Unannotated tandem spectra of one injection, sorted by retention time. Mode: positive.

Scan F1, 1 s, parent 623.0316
289.9392=85
290.9299=51
331.9523=117
349.9624=48
351.9579=96
373.9652=57
393.9688=201
413.9787=173
415.9729=137
455.9881=205
457.9831=65
475.9928=222
477.9880=440
478.9817=50
540.0057=999
541.0072=126
558.0158=288
623.0327=939

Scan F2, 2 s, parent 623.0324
287.9485=65
289.9427=68
331.9536=150
351.9589=89
353.9567=61
373.9616=49
393.9682=205
413.9761=153
415.9725=166
455.9862=217
457.9810=72
475.9920=251
477.9894=444
540.0058=999
541.0091=106
558.0192=335
559.0200=56
623.0297=898

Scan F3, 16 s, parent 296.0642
104.1068=999
105.1077=130
116.0579=39
118.0872=49
124.0403=40
124.9958=42
141.0076=42
150.0079=53
152.0538=41
181.0066=69
203.0531=193
204.0611=53
213.1287=49
230.1405=113
236.9940=309
237.9939=45
276.1418=47
296.0653=117

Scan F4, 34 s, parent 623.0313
289.9430=71
291.9379=47
331.9550=137
351.9590=92
353.9558=49
393.9664=171
413.9778=126
415.9716=135
455.9879=208
457.9833=80
475.9920=195
477.9888=366
478.9899=56
540.0041=888
541.0082=156
558.0181=331
559.0234=46
623.0303=999

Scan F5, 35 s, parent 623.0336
269.9404=48
287.9483=58
289.9429=65
290.9241=57
331.9536=132
351.9626=90
393.9668=225
413.9793=127
415.9742=133
455.9857=195
457.9844=59
475.9923=222
477.9912=451
478.9799=55
540.0035=999
541.0048=130
558.0159=352
623.0319=840

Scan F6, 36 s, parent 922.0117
104.1081=49
105.1127=28
221.0109=37
224.0988=26
238.0489=24
265.0814=36
280.0950=32
565.9277=22
580.8675=26
677.9875=29
707.0855=27
789.9957=26
922.0197=999

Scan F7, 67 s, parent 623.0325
287.9477=54
289.9427=78
290.9279=57
291.9386=60
331.9560=115
351.9588=79
353.9540=52
393.9668=209
413.9775=135
415.9747=133
455.9890=180
457.9791=75
475.9952=208
477.9885=405
540.0061=999
541.0067=116
558.0162=323
623.0323=884

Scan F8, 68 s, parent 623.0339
289.9471=60
290.9271=50
291.9419=49
331.9530=115
333.9525=46
351.9609=104
353.9513=53
393.9697=228
413.9781=180
415.9754=169
455.9845=184
457.9860=53
475.9924=212
477.9885=400
540.0056=999
541.0087=120
558.0140=350
623.0331=930

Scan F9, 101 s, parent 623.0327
125.9915=51
287.9492=50
289.9462=60
331.9536=117
351.9559=89
373.9647=61
393.9700=211
413.9775=133
415.9707=129
455.9887=200
457.9851=82
475.9932=237
477.9885=373
478.9901=52
540.0049=999
541.0104=113
558.0176=363
623.0320=869

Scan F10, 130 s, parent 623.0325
289.9405=60
291.9364=52
329.9610=51
331.9527=119
351.9575=94
353.9543=65
373.9595=55
393.9686=219
413.9741=132
415.9717=116
455.9847=203
457.9821=60
475.9940=234
477.9893=324
540.0073=999
541.0046=119
558.0157=313
623.0327=877

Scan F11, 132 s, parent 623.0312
125.9922=55
289.9404=106
331.9537=166
333.9456=51
351.9597=88
353.9503=64
393.9718=238
413.9745=151
415.9727=136
455.9875=202
457.9863=68
475.9938=265
477.9872=417
478.9883=60
540.0052=999
541.0104=138
558.0151=354
623.0325=933

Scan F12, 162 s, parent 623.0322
125.9907=57
289.9435=75
329.9567=53
331.9520=157
351.9591=102
373.9641=54
393.9699=306
413.9768=176
415.9717=178
455.9900=248
457.9867=90
475.9936=278
477.9893=415
540.0065=999
541.0098=104
558.0163=378
559.0201=59
623.0327=952

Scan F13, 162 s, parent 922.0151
226.0273=29
283.0284=20
301.0714=492
302.0697=84
560.5845=16
714.0318=19
789.8019=16
789.9843=17
922.0143=999

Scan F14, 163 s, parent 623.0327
269.9375=54
289.9431=74
290.9286=61
331.9505=115
351.9578=83
373.9637=53
393.9697=237
413.9770=173
415.9685=131
455.9871=198
457.9811=69
475.9937=239
477.9871=445
478.9814=47
540.0054=999
541.0103=118
558.0184=379
623.0325=946

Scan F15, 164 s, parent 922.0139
228.1161=22
301.0262=48
301.0687=153
302.0843=42
303.0674=18
789.9912=43
922.0174=999

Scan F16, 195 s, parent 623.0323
269.9356=48
289.9428=83
291.9391=48
331.9546=146
351.9585=100
393.9684=210
395.9678=53
413.9762=169
415.9713=160
455.9879=245
457.9822=70
475.9922=217
477.9884=387
478.9855=53
540.0063=999
541.0092=132
558.0181=332
623.0321=870

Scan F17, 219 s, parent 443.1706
121.0635=185
147.0807=711
159.0840=164
171.0800=999
172.0835=155
173.0954=450
183.1176=134
211.1094=108
223.1101=108
249.1252=151
265.1582=116
266.1681=404
267.1711=495
291.1723=402
292.1765=143
309.1853=186
327.1922=220
345.2024=179

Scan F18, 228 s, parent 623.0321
289.9392=47
291.9414=43
331.9499=95
351.9609=91
353.9502=40
393.9674=219
413.9771=137
415.9711=127
455.9878=170
457.9774=65
475.9934=187
477.9885=308
478.9911=40
540.0070=999
541.0115=119
558.0173=295
559.0186=50
623.0320=942

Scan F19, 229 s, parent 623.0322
289.9448=70
290.9258=57
329.9544=55
331.9518=136
351.9597=121
353.9564=58
393.9701=226
413.9766=173
415.9722=165
455.9857=222
457.9874=68
475.9949=243
477.9875=412
478.9843=60
540.0053=999
541.0113=102
558.0162=304
623.0309=934

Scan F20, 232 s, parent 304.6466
133.1043=83
182.1465=144
184.0782=354
184.1336=999
187.1382=140
196.1328=346
200.1627=77
208.1357=139
211.0695=87
214.1435=80
225.1205=75
226.1440=182
233.1506=78
240.0925=92
246.9802=76
247.0879=157
262.1651=121
272.9955=73

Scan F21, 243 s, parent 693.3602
147.0805=514
148.0843=58
171.0808=233
172.0837=36
173.0955=381
174.0996=54
187.1131=58
265.1583=611
266.1629=93
283.1679=239
284.1691=50
293.1532=201
294.1544=40
311.1635=539
312.1680=117
329.1728=999
330.1778=228
347.1837=147

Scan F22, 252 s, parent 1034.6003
319.2414=21
337.2507=131
338.2539=37
462.2657=999
463.2693=325
464.2670=98
480.2760=468
481.2799=151
482.2772=47
498.2865=303
499.2903=97
500.2874=32
516.2973=115
517.3003=37
1031.5934=62
1032.5967=42

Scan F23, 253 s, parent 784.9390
337.2509=136
338.2580=42
413.2644=73
462.2658=896
463.2692=236
464.2701=91
480.2763=386
481.2795=123
484.2438=36
498.2860=190
499.2921=69
502.2594=100
516.2980=107
520.2689=204
521.2709=61
538.2802=999
539.2820=288
540.2844=102

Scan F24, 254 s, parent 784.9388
337.2484=172
338.2566=51
395.2553=58
413.2651=113
462.2661=999
463.2696=258
464.2695=93
480.2761=372
481.2769=103
498.2881=237
499.2941=50
502.2587=113
516.2949=74
520.2727=221
521.2706=72
538.2795=980
539.2853=337
540.2840=142

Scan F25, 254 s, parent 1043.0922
462.2645=732
463.2664=215
464.2566=82
480.2751=716
481.2765=190
482.2791=74
498.2873=804
499.2883=186
500.2825=81
516.2977=486
517.3008=129
520.2723=74
538.2810=999
539.2833=392
540.2842=107
1031.5916=500
1032.5983=310
1033.5927=146

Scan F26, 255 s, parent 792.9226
337.2486=181
338.2547=54
462.2668=999
463.2697=323
464.2689=98
480.2116=46
480.2769=329
481.2772=93
498.2845=171
500.2100=85
502.2566=38
516.2939=49
518.2322=49
520.2705=53
538.2822=214
539.2859=48
554.2528=55
555.2551=36

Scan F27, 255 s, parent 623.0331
287.9464=54
289.9440=80
291.9400=52
331.9527=121
351.9582=97
353.9578=56
393.9700=213
413.9782=152
415.9707=133
455.9880=221
457.9817=68
475.9935=251
477.9897=376
478.9922=53
540.0062=999
541.0036=112
558.0175=325
623.0318=949

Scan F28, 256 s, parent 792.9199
337.2522=199
338.2542=41
462.2643=999
463.2708=351
464.2666=71
480.2759=369
481.2811=109
498.2892=116
499.2867=51
500.2118=140
501.2149=58
516.2968=81
518.2237=45
520.2757=62
538.2823=229
539.2794=80
554.2452=79
560.2673=60

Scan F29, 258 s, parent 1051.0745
462.2672=449
463.2737=144
464.2693=75
480.2787=379
481.2808=129
498.2840=433
499.2936=153
516.2968=268
517.3011=86
520.2707=75
533.3274=51
538.2818=999
539.2846=221
540.2892=51
1031.5920=156
1032.6075=161
1033.5192=53
1033.5938=58

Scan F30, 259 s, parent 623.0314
269.9364=58
289.9425=58
290.9279=43
331.9524=109
351.9606=92
353.9572=46
393.9693=207
413.9746=142
415.9712=133
455.9877=209
457.9857=61
475.9940=216
477.9877=369
478.9849=50
540.0060=923
541.0073=114
558.0176=337
623.0333=999

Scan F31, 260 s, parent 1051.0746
462.2664=253
463.2702=86
480.2826=248
481.2834=111
498.2906=267
499.2975=78
516.2928=252
517.3083=59
520.2723=77
533.3319=38
538.2808=999
539.2170=62
539.2863=205
540.2814=38
1031.5482=54
1031.6018=129
1032.6041=61
1033.6000=41

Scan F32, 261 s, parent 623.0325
323.1609=433
324.1649=90
329.9571=49
331.9518=96
341.1690=115
351.9600=96
393.9697=182
413.9775=151
415.9707=134
455.9895=173
457.9820=53
475.9918=179
477.9898=365
478.9893=47
540.0067=871
541.0081=116
558.0171=346
623.0323=999

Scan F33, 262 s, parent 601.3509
97.0653=122
121.0663=44
147.0458=40
147.0811=412
148.0826=55
161.0914=50
171.0801=55
173.0955=488
174.1008=66
187.1119=509
188.1144=70
223.1144=76
225.1276=46
265.1575=278
266.1631=64
283.1685=999
284.1696=217
301.1789=161

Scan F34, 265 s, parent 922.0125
147.0776=292
171.0831=140
223.1115=142
237.1269=126
239.1420=180
265.1606=149
267.1744=189
279.1683=304
289.1573=415
307.1691=974
308.1725=188
325.1763=762
326.1808=115
425.1883=204
443.2035=999
444.2133=267
461.2141=184
922.0121=970

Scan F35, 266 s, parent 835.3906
147.0836=650
171.0800=421
173.0950=412
237.1265=320
265.1579=643
266.1624=227
279.1421=232
279.1730=410
289.1552=582
307.1644=984
308.1711=243
311.1623=986
312.1633=288
325.1801=634
326.1856=288
357.1689=700
443.2056=999
444.2085=314

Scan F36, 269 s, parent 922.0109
217.1993=25
252.1442=27
301.0907=24
309.2529=27
456.2180=28
462.2681=41
480.2735=38
498.2965=36
554.2377=34
555.2417=26
560.2603=86
561.2419=31
640.2437=31
660.9122=29
677.9909=24
790.0048=48
791.0229=29
922.0183=999

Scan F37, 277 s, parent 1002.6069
339.2672=29
464.2809=999
465.2844=336
466.2819=96
482.2911=171
483.2946=55
500.3016=110
501.3064=37

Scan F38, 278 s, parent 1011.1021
462.2650=40
464.2819=999
465.2846=281
466.2830=76
480.2773=37
482.2919=404
483.2933=140
484.2925=56
498.2917=45
500.3029=535
501.3073=197
502.3022=43
504.2727=72
522.2854=780
523.2877=285
524.2818=85
999.5939=88
1000.6073=56

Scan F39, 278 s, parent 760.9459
148.0069=26
339.2654=57
397.2680=74
464.2818=999
465.2850=279
466.2837=104
482.2889=148
483.2937=50
486.2632=149
487.2681=36
500.2985=132
501.3048=35
504.2737=298
505.2751=85
506.2708=37
522.2853=792
523.2892=263
524.2832=68

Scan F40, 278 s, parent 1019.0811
462.2658=102
464.2819=859
465.2839=290
466.2802=80
480.2805=65
482.2927=299
483.2946=111
484.2899=40
498.2862=39
500.3026=479
501.3009=158
502.2979=56
504.2758=66
522.2867=999
523.2890=216
524.2899=43
999.6052=62
1000.6087=56

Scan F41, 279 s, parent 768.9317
126.0226=51
339.2675=68
340.2745=23
464.1747=40
464.2806=999
465.2863=293
466.2898=114
482.2899=106
483.2974=56
486.2619=29
500.3036=95
501.2936=23
502.2281=34
504.2742=46
522.2859=140
523.2853=43
538.2449=26
544.2711=47

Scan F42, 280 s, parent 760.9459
148.0057=23
339.2641=58
397.2719=88
398.2677=27
464.2808=999
465.2844=319
466.2815=73
482.2920=179
483.2977=55
486.2640=107
487.2720=33
500.2972=133
501.3038=34
504.2735=291
505.2767=75
522.2847=825
523.2861=225
524.2869=73

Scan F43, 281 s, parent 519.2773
126.0214=89
148.0033=468
201.1601=45
208.0625=75
215.1802=82
321.2591=68
339.2668=175
340.2732=48
354.1707=45
361.2473=46
397.2686=266
464.2807=999
465.2817=298
466.2794=81
486.2648=640
502.2274=222
503.2329=71
504.2708=356

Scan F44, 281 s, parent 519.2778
126.0208=94
148.0033=541
161.1301=54
208.0645=94
215.1808=86
321.2533=82
339.2685=199
340.2679=81
361.2439=47
397.2693=264
464.2802=999
465.2849=315
466.2825=77
486.2637=646
487.2682=51
502.2276=243
503.2351=65
504.2750=374

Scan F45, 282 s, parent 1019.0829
462.2644=72
463.2673=36
464.2811=712
465.2846=224
466.2805=75
480.2768=45
482.2930=327
483.2968=123
498.2875=61
500.3025=450
501.3056=133
502.3055=60
504.2764=73
522.2864=999
523.2877=229
524.2845=49
544.2690=44
999.6157=63

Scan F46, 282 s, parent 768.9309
339.2679=84
340.2775=30
354.1751=32
464.2816=999
465.2820=290
466.2338=27
466.2798=119
482.2889=119
483.2903=54
486.2707=39
500.3032=88
502.2053=24
504.2747=72
520.2426=29
522.2809=176
523.2595=28
523.2836=26
544.2610=93

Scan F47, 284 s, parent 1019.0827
462.2702=60
464.2821=596
465.2832=162
466.2840=40
480.2731=55
482.2928=273
483.2927=79
498.2869=30
500.3023=441
501.3051=154
502.3044=34
504.2705=66
516.3004=35
522.2852=999
523.2865=230
524.2910=55
544.2630=46
999.6121=46

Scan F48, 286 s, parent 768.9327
339.2655=93
354.1693=32
397.2686=44
464.2796=999
465.1584=27
465.2856=278
466.2711=99
482.2910=98
483.2966=54
500.3069=81
501.3024=29
502.2262=37
504.2776=92
522.2858=249
523.2950=67
538.2121=28
538.2562=74
544.2660=85

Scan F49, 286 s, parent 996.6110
339.2672=38
464.2810=999
465.2852=214
466.2834=36
482.2916=180
483.2950=34
500.3025=148
501.3065=30

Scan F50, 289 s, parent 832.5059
149.1290=22
208.0691=23
215.1763=22
269.1891=24
285.2610=43
288.1221=24
333.2036=50
339.2688=103
340.2744=26
356.1784=31
382.2127=25
464.2819=999
465.2867=261
466.2884=101
467.2966=23
482.3003=76
483.3036=40
500.2921=31

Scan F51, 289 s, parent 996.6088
339.2670=39
464.2811=999
465.2845=211
466.2833=39
482.2924=175
483.2957=38
500.3028=141
501.3091=26

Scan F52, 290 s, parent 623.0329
287.9508=48
289.9434=73
290.9299=57
329.9574=55
331.9553=107
351.9611=102
373.9605=45
393.9705=235
413.9767=153
415.9712=142
455.9861=224
457.9822=64
475.9925=230
477.9891=420
540.0060=977
541.0093=133
558.0193=381
623.0320=999

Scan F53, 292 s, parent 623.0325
287.9470=54
289.9386=60
329.9555=49
331.9526=117
351.9598=99
353.9538=64
393.9678=204
413.9796=156
415.9723=133
455.9879=190
457.9784=79
475.9923=201
477.9866=344
540.0061=977
541.0071=133
558.0186=355
559.0174=48
623.0322=999

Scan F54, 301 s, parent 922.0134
104.1070=53
197.1301=41
247.1375=38
334.1337=60
355.1852=38
367.2352=42
367.2556=52
483.1808=57
544.2674=44
560.2449=46
577.2864=77
577.3876=43
578.2952=79
630.3434=50
654.1731=48
675.3064=42
747.2772=46
922.0151=999

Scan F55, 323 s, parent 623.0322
125.9922=53
289.9442=77
291.9362=49
331.9506=127
351.9555=93
353.9538=62
393.9717=289
413.9759=169
415.9721=153
455.9883=218
457.9807=71
475.9925=232
477.9891=412
478.9886=64
540.0065=999
541.0089=126
558.0192=310
623.0333=891

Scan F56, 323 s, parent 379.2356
109.0785=73
121.0730=109
133.0740=44
135.0706=35
135.0882=42
145.0692=50
147.0769=115
148.0875=39
159.0793=39
171.0743=57
173.0966=275
187.1250=74
201.1380=98
227.1551=87
361.2307=105
362.2329=38
364.2176=173
379.2334=999

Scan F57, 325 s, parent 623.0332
289.9406=69
331.9511=160
351.9630=110
353.9537=60
373.9651=70
393.9723=258
413.9777=183
415.9700=176
455.9431=55
455.9868=235
475.9905=255
477.9903=411
539.9096=74
540.0059=995
541.0093=142
558.0157=405
559.0213=63
623.0298=999

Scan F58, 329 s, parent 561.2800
109.0812=26
109.1053=34
112.0594=28
123.1151=27
142.9396=674
144.9274=31
160.9467=36
161.1381=30
171.1505=35
177.1752=37
183.9648=25
369.2013=30
441.3381=118
442.3298=27
461.3190=31
526.3101=26
558.2527=26
561.2819=999

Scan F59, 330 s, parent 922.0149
104.0975=101
104.1107=90
302.2908=43
438.2554=50
441.3242=52
481.1950=50
540.3104=72
677.9833=43
922.0158=999

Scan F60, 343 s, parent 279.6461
104.1095=175
109.0965=62
112.9876=75
125.0020=186
149.0076=63
172.9537=52
184.0215=70
184.0721=999
190.9528=115
198.9685=58
203.1793=78
216.9785=288
228.9784=101
230.9897=49
240.1023=191
244.0280=71
246.9886=57
258.0353=134

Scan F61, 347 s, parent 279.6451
104.1077=180
112.9916=120
124.9891=56
125.0006=61
130.9974=77
149.0133=169
167.0235=134
172.9547=57
181.0271=59
184.0718=999
190.9625=106
198.9574=44
216.9774=251
224.1031=54
228.9790=163
240.0963=103
246.9865=58
258.0414=54

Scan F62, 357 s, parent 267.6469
98.9831=119
104.1059=412
125.0017=146
131.0054=158
136.9254=85
149.0120=232
167.0132=88
184.0730=999
190.9619=250
192.9572=88
198.9719=93
210.9662=105
216.9401=106
216.9764=329
228.9754=273
240.1036=90
244.0216=79
258.0297=96

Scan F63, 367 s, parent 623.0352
269.9386=49
289.9383=52
290.9236=76
331.9508=107
351.9572=125
353.9527=67
393.9718=170
413.9720=120
415.9742=103
455.9897=180
457.9879=86
475.9930=227
477.9928=322
478.9818=55
540.0099=898
541.0150=95
558.0132=320
623.0325=999

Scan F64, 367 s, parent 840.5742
104.1084=415
105.1098=76
133.0853=73
142.9397=68
177.1151=68
233.1842=38
277.2147=60
339.2908=52
459.2642=40
485.2628=999
486.2672=190
487.2750=51
519.3212=46
544.3348=860
545.2867=70
545.3411=340
546.3340=38
840.5665=54

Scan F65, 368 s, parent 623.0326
125.9915=63
274.9326=56
289.9435=87
331.9524=157
349.9594=54
351.9587=86
393.9718=318
413.9781=212
415.9721=193
455.9873=242
457.9843=80
475.9915=291
477.9880=347
478.9919=85
540.0053=999
541.0157=114
558.0151=282
623.0331=933

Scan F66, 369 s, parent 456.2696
121.0651=346
149.1393=161
165.0933=211
173.0957=153
177.1123=206
177.1611=156
209.1177=380
211.1233=229
221.1367=181
233.1909=305
277.2267=156
289.1282=145
313.2515=151
363.1839=179
391.1905=220
451.2310=424
453.2802=149
456.2708=999

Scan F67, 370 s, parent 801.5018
105.0961=21
149.0967=21
173.0366=32
184.0773=61
313.2749=23
349.2229=34
411.2972=24
459.2511=22
473.2246=38
473.2616=72
518.3199=38
532.2460=22
532.3525=26
544.3298=36
797.5370=28
799.4812=31
799.5178=39
801.4960=999

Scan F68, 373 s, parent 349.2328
109.1175=46
209.1225=156
349.2321=999

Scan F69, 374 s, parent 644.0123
140.0747=56
152.0660=73
173.0965=41
184.0739=50
188.0926=109
206.0921=72
265.1435=45
296.1523=50
317.2094=55
339.1969=57
341.3059=178
342.3185=53
349.2358=999
350.2332=242
351.2398=89
497.1428=40
542.3199=36
560.3206=57

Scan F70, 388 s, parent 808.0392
104.1079=296
105.1083=38
146.9807=34
184.0747=53
487.2758=278
488.2218=21
488.2837=115
546.2473=55
546.3490=999
547.3519=280
548.3602=43
625.4810=24
625.5273=26
626.5123=26
749.5008=42

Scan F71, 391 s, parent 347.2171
95.0503=57
95.0868=82
135.0523=54
255.9289=48
261.1161=47
347.2222=999

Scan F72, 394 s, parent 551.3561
104.1061=190
124.9969=38
142.9367=27
184.0223=43
184.0730=999
185.0771=38
195.0042=33
225.1153=46
258.1035=62
341.3056=40
349.2221=33
461.2693=36
462.2856=32
534.3894=43
535.3763=25
549.3019=30
549.3481=26
551.3538=221

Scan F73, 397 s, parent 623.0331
289.9444=75
290.9293=74
331.9528=153
351.9609=105
353.9546=73
391.9771=70
393.9703=301
413.9749=197
415.9661=170
455.9903=293
457.9796=73
475.9947=215
477.9860=460
539.9135=72
540.0038=999
541.0086=124
558.0179=333
623.0342=794

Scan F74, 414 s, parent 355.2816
118.0412=46
125.0072=65
147.0855=51
147.1224=70
161.1321=46
171.1282=52
184.0747=94
185.0758=49
265.2759=76
315.2753=51
355.2831=999

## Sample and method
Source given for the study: animalia
Mass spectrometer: maXis
Preparation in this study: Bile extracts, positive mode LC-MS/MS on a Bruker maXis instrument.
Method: positive mode LC-MS/MS, maXis
Material: bile
Title: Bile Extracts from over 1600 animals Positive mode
